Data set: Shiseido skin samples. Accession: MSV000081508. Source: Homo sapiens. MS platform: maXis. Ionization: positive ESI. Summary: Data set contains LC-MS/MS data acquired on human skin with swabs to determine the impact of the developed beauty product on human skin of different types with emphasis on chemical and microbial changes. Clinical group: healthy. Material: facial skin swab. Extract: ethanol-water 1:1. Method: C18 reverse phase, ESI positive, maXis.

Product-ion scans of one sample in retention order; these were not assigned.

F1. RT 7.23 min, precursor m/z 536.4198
107.070 19
109.100 30
133.085 19
162.893 18
177.107 22
267.084 20
281.248 100
282.251 33
308.276 22
311.177 26
329.196 27
341.204 17
519.383 71
526.854 17
528.087 17
533.990 31
534.667 19
536.416 34

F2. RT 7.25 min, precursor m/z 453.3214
81.072 6
109.097 6
133.093 6
147.097 6
186.953 7
193.196 8
215.062 7
239.154 7
239.261 8
271.277 5
282.115 6
295.100 6
309.280 7
415.234 6
435.371 26
436.372 8
451.306 15
453.321 100

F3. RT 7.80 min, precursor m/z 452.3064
89.055 2
97.099 3
133.087 5
166.089 4
188.081 3
210.118 3
232.128 4
284.183 2
329.693 3
330.191 2
431.453 4
437.233 3
441.324 4
441.807 3
441.839 3
449.795 5
450.314 6
452.306 100

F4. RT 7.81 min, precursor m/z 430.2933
133.085 6
135.091 6
251.080 5
298.173 5
305.236 5
307.177 10
309.280 4
339.294 5
377.207 5
384.738 2
394.207 4
407.293 5
420.298 10
427.783 13
428.261 4
428.306 12
430.292 100

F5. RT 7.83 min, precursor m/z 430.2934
147.115 12
226.953 12
256.080 16
281.902 19
285.811 19
355.250 24
416.256 19
427.766 10
430.290 100

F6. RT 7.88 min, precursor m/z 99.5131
98.917 100

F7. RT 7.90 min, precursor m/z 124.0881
123.255 3
124.038 17
124.089 100
124.135 4
124.174 12
124.543 4

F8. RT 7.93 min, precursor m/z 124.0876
83.060 4
124.088 100

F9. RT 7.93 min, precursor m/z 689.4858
89.058 4
110.101 4
133.083 4
143.106 4
177.105 4
219.139 4
309.281 6
466.301 5
520.440 4
626.711 4
638.743 5
676.409 4
683.395 6
686.448 5
687.403 6
687.466 100
687.559 5
689.477 83

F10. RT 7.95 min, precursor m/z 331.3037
77.008 18
83.090 17
117.075 16
123.025 3
161.135 14
222.911 12
232.896 9
313.295 31
314.299 11
329.219 17
331.303 100

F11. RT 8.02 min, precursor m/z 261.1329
218.175 11
238.911 8
261.131 100

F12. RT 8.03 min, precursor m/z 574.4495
80.949 18
107.967 19
133.086 32
177.116 19
179.053 24
269.252 20
276.853 16
301.193 17
337.304 18
364.858 17
401.275 20
482.911 18
485.242 19
517.943 21
531.666 17
571.413 100
571.468 21
572.416 56

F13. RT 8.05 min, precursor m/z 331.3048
87.025 22
89.065 15
107.071 15
129.072 22
148.085 5
162.905 22
169.105 14
189.073 15
214.040 17
262.842 21
289.314 7
313.294 32
313.819 16
329.226 9
329.290 24
329.759 8
331.304 100

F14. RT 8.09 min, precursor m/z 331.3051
119.083 37
161.097 33
190.124 25
270.852 26
307.872 4
309.013 15
313.290 67
313.688 13
329.153 7
331.302 100

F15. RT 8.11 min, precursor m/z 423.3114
109.101 13
162.057 14
168.980 5
185.143 11
201.015 7
203.032 9
284.102 13
295.079 8
308.762 7
313.060 14
352.798 12
364.807 11
378.754 14
378.811 7
379.842 11
384.226 5
421.299 11
423.308 100

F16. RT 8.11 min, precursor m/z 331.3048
143.087 21
149.099 24
231.216 11
233.190 18
276.857 5
286.754 11
290.961 10
302.826 14
312.309 16
329.194 12
329.771 4
331.303 100

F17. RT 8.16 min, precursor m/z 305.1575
227.136 12
234.123 7
246.875 6
258.884 7
281.901 10
299.786 9
303.136 2
303.287 12
303.312 6
305.154 100

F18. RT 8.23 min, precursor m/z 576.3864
174.037 10
175.091 16
177.114 18
203.185 10
220.088 11
289.164 10
294.821 12
342.782 10
376.289 11
466.751 14
485.335 13
504.321 10
507.397 11
525.289 12
565.382 10
573.455 15
574.397 21
576.384 100

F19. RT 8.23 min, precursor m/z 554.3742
99.115 8
169.206 8
196.180 7
209.013 7
223.011 7
283.170 7
289.156 6
334.293 8
347.199 7
366.733 6
389.971 7
395.864 6
417.242 11
420.752 7
492.722 7
538.170 7
552.390 23
554.370 100

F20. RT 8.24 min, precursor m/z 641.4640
117.096 2
179.036 4
184.888 2
236.951 3
258.894 3
297.239 2
307.272 2
309.667 2
327.199 2
334.168 2
398.298 3
413.001 3
529.977 2
580.309 2
595.660 2
621.021 2
622.495 2
641.458 100

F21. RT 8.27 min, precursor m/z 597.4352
133.083 5
233.078 6
240.158 5
242.180 6
287.148 7
319.146 5
428.914 8
463.365 5
525.283 5
526.278 5
533.415 5
543.640 5
567.303 6
582.958 5
587.421 5
593.862 7
594.435 6
597.437 100

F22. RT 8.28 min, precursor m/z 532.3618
89.054 11
113.140 14
115.040 10
133.087 28
195.097 26
227.201 15
229.146 9
232.129 12
253.265 9
297.281 9
339.324 10
341.347 11
361.786 10
395.720 10
421.248 10
528.797 10
529.909 9
532.359 100

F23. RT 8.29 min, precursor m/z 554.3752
85.100 3
133.087 3
199.094 3
236.199 4
239.147 2
308.235 4
334.279 3
336.756 3
417.214 2
435.226 3
536.995 3
543.382 8
543.872 4
544.369 3
551.894 17
552.389 6
552.850 3
554.371 100

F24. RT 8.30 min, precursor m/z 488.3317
161.116 14
194.954 14
232.128 22
232.956 15
289.173 21
332.187 10
348.812 9
351.203 16
352.895 13
435.937 7
465.987 17
481.256 9
481.824 11
488.330 100

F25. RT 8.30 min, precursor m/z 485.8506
133.093 97
173.076 84
177.111 78
184.888 95
317.331 43
351.200 100
400.762 77
423.342 63
425.956 95
463.256 34
467.350 95
483.129 53
483.305 78
483.368 66
484.264 53
485.855 61

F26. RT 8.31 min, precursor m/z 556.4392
103.098 3
138.135 2
177.113 2
178.161 2
187.150 3
223.064 2
234.183 2
248.240 2
308.226 22
309.229 2
334.283 6
553.021 2
553.409 5
553.440 3
554.368 8
554.414 2
554.871 10
556.436 100

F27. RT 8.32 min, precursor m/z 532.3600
89.060 6
133.088 6
175.100 7
225.174 4
232.129 6
253.289 5
261.898 5
276.154 9
341.332 4
358.909 7
363.096 5
395.224 5
437.235 5
507.260 4
521.549 5
521.877 6
529.874 4
532.358 100

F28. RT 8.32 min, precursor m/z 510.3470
83.094 6
89.059 7
175.105 4
183.223 8
188.106 6
221.139 9
239.150 6
240.168 4
254.255 5
261.130 5
270.975 6
283.172 9
340.314 4
438.267 5
481.261 5
499.849 6
508.370 11
510.349 100

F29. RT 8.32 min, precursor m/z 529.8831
89.060 79
142.941 43
166.090 41
169.197 47
177.113 100
190.905 46
229.147 61
261.127 46
267.188 49
325.805 43
327.196 42
341.349 42
469.007 57
518.896 41
521.364 53
521.866 87
525.267 42
525.295 61

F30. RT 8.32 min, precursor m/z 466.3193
169.201 18
174.987 21
270.242 19
284.816 21
285.814 16
298.878 25
341.874 9
350.924 16
417.239 24
419.219 14
428.722 9
443.726 12
454.277 18
463.756 21
466.313 100

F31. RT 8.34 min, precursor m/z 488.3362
133.082 76
135.093 42
144.075 100
161.121 38
177.110 29
201.888 53
232.094 25
254.147 37
276.083 38
352.812 26
371.788 30
385.362 56
421.252 25
435.211 39
436.231 21
468.917 28
477.843 35
478.339 23

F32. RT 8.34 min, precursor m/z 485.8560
141.162 24
169.198 20
178.115 22
188.104 21
195.125 26
213.079 29
221.136 28
245.135 19
254.149 25
307.164 24
313.257 21
329.693 22
336.763 22
341.335 20
351.202 20
477.333 30
478.344 21
481.266 100

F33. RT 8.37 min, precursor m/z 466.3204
133.087 47
134.089 13
177.111 16
254.183 16
303.132 8
306.915 11
317.913 11
330.201 8
341.194 10
341.345 6
366.019 5
420.766 8
421.233 10
448.513 6
449.787 5
463.854 10
464.108 5
466.322 100

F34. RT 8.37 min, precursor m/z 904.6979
89.066 16
125.138 16
135.105 12
183.208 13
282.943 13
284.811 18
519.132 13
539.460 14
545.762 14
622.706 13
706.963 12
715.487 16
786.411 12
803.494 18
803.747 16
848.471 18
887.328 18
904.695 100

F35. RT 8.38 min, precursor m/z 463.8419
81.066 30
85.101 75
169.062 34
169.193 35
177.112 24
178.118 13
220.028 35
284.812 23
296.863 36
309.190 31
329.191 100
377.215 40
377.371 12
390.419 37
421.215 36
437.239 31
447.860 17
455.333 46

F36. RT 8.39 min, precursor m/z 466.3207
85.105 65
133.085 48
188.102 84
197.004 74
282.977 76
283.171 62
284.835 52
291.262 48
298.886 46
300.771 15
342.723 70
367.349 30
418.795 51
422.713 71
437.253 61
464.302 53
464.373 64
466.319 100

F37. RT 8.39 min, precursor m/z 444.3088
91.068 100
195.121 53
206.086 81
242.919 31
276.881 53
311.291 100
326.822 49
336.283 40
397.269 58
400.892 40
408.804 46
423.699 55

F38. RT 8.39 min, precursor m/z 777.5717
87.049 6
209.162 6
221.138 6
255.221 6
285.806 5
309.283 6
349.183 8
460.183 6
461.970 6
511.103 16
519.351 5
640.536 6
743.246 9
760.731 6
774.501 6
774.818 9
775.568 26
777.569 100

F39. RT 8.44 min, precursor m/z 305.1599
113.057 11
236.166 7
236.909 10
238.905 5
242.846 5
245.883 6
263.890 2
281.893 6
285.821 8
288.865 9
305.161 100

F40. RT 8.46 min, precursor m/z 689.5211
133.085 3
179.187 3
185.009 2
191.189 2
233.229 2
289.180 2
411.236 2
461.276 2
504.223 2
504.852 2
548.625 2
550.404 2
566.326 2
646.754 2
660.400 2
686.561 2
687.511 5
689.515 100

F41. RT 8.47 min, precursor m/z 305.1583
128.963 7
155.138 6
166.049 10
233.905 10
258.879 9
259.884 8
263.890 9
263.933 5
281.952 6
286.276 8
303.146 7
305.159 100

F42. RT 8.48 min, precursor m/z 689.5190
85.089 2
89.058 1
114.066 2
174.124 2
177.112 1
184.100 1
186.084 1
207.023 1
382.975 1
433.217 2
521.661 1
526.316 1
530.036 1
530.963 1
533.800 1
686.522 1
687.510 14
689.518 100

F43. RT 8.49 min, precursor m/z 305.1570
170.026 9
183.174 9
232.869 7
257.155 10
262.878 6
262.899 11
279.901 6
281.058 6
281.902 5
285.808 6
305.158 100

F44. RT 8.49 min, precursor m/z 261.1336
217.881 2
220.884 6
259.112 10
261.132 100

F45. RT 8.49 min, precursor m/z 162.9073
135.986 86
162.910 100

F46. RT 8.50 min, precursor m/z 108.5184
98.015 100
98.962 78
100.508 11

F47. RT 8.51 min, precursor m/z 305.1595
217.892 6
260.995 4
263.889 5
281.901 12
286.823 5
305.156 100

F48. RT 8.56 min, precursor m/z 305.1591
121.103 10
176.083 10
177.219 2
183.168 10
184.884 8
221.868 6
247.164 6
279.910 15
303.121 8
305.155 100

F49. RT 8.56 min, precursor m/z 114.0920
110.686 3
114.092 100

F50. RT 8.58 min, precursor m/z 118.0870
118.090 100

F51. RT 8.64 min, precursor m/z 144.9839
85.039 23
105.954 18
121.966 59
123.964 23
144.981 100

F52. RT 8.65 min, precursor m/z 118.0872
100.507 15
118.086 100

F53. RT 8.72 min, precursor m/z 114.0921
113.070 10
114.093 100

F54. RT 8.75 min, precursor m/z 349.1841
151.097 78
162.910 100
180.037 72
313.958 44

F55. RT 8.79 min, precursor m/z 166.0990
110.070 18
124.087 45
125.090 15
147.951 19
148.085 17
166.103 100

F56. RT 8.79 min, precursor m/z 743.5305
103.074 10
123.053 7
204.066 7
211.144 6
265.164 6
363.916 8
365.148 8
390.750 10
411.323 7
424.739 7
594.471 8
614.359 9
683.121 7
701.677 6
740.484 17
740.980 9
741.480 12
743.529 100

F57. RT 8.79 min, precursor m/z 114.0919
114.037 14
114.059 37
114.074 29
114.092 100
114.117 22

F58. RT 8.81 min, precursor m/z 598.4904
91.056 7
124.085 9
135.118 8
182.124 7
239.046 7
239.143 6
261.059 6
263.093 6
276.231 9
307.219 6
334.273 7
335.265 7
350.291 8
533.743 6
539.460 9
587.414 6
595.904 7
598.484 100

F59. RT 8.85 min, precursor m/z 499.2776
140.971 15
180.911 38
182.892 19
198.235 5
257.137 16
284.830 16
285.806 28
286.816 28
302.816 20
355.274 18
365.790 12
437.076 24
441.294 19
458.746 11
463.252 13
497.275 14
497.347 14
499.273 100

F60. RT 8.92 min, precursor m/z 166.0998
111.061 4
124.084 11
148.069 23
166.097 100
